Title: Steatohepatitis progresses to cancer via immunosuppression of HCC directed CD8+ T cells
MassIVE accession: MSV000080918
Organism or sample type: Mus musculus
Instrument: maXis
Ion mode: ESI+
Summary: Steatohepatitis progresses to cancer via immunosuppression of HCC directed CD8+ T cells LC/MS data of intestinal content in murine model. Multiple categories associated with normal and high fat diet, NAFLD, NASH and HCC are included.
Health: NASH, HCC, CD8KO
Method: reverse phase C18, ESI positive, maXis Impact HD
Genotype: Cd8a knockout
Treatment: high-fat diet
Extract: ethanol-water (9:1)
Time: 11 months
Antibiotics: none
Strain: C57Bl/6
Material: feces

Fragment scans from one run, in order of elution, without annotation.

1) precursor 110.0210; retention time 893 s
intense, > 40 %	87.0043,96.0095
moderate, 10–40 %	99.0140
faint, ≤ 10 %	77.9999,105.0155,86.0067,97.0092,98.0138,99.9487,88.0047,110.0221,106.0160,90.9471

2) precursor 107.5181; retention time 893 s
intense, > 40 %	93.0206,86.0065
moderate, 10–40 %	96.0106,95.0311,84.0158,95.0139,77.9971,84.0844,105.0319,77.0013
faint, ≤ 10 %	97.9563,88.9528

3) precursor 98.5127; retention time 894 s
intense, > 40 %	87.0044,96.0102
moderate, 10–40 %	77.9991,97.0112
faint, ≤ 10 %	86.0052,90.9484,88.0059,90.0088,95.0117,87.0785,88.9512,84.0537,74.9431

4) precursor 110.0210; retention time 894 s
intense, > 40 %	87.0046,96.0105
moderate, 10–40 %	99.0140,77.9984
faint, ≤ 10 %	98.0150,105.0148,95.0115,97.0094,88.0056,99.9488,106.0147,86.0058,100.0125,90.9483

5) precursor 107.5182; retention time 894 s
intense, > 40 %	93.0209,86.0067
moderate, 10–40 %	84.0140,96.0264,95.0318,102.0321,94.0200,87.0038,75.0067,95.0146,95.1048,75.0473,82.9809,105.0308,88.9500,90.9063
faint, ≤ 10 %	80.0122,86.9946

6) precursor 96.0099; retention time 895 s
intense, > 40 %	93.0206
moderate, 10–40 %	86.0058,92.8791,84.0160
faint, ≤ 10 %	75.0100

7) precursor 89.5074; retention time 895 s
intense, > 40 %	87.0045
faint, ≤ 10 %	77.9992,86.0062

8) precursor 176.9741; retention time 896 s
intense, > 40 %	149.0151,167.0255,131.0012
moderate, 10–40 %	146.9683,158.9665,151.0000,162.9955,164.0048,155.9742,119.0501
faint, ≤ 10 %	127.9746,145.0038,157.9838,149.9618,134.9646,131.8969,135.9458,142.9501

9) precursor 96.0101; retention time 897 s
intense, > 40 %	87.0047,96.0102
moderate, 10–40 %	77.9992,86.0084,90.9486
faint, ≤ 10 %	82.9962

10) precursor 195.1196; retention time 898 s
intense, > 40 %	192.9822,164.9865
moderate, 10–40 %	173.9856,155.9765,148.9933,135.0425,166.9871,134.9761,132.9636,132.0631,146.9740,162.9825,116.9670,149.9958
faint, ≤ 10 %	106.0745,150.9699,172.9825,102.9487

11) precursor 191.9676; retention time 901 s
intense, > 40 %	164.9817
moderate, 10–40 %	148.9890,134.9748,151.9904,107.0473,175.1127,116.9656,118.9731,90.9443,100.9651,118.9411,128.9359,126.9707,188.1213
faint, ≤ 10 %	159.9470,187.9545,164.9515,148.9103
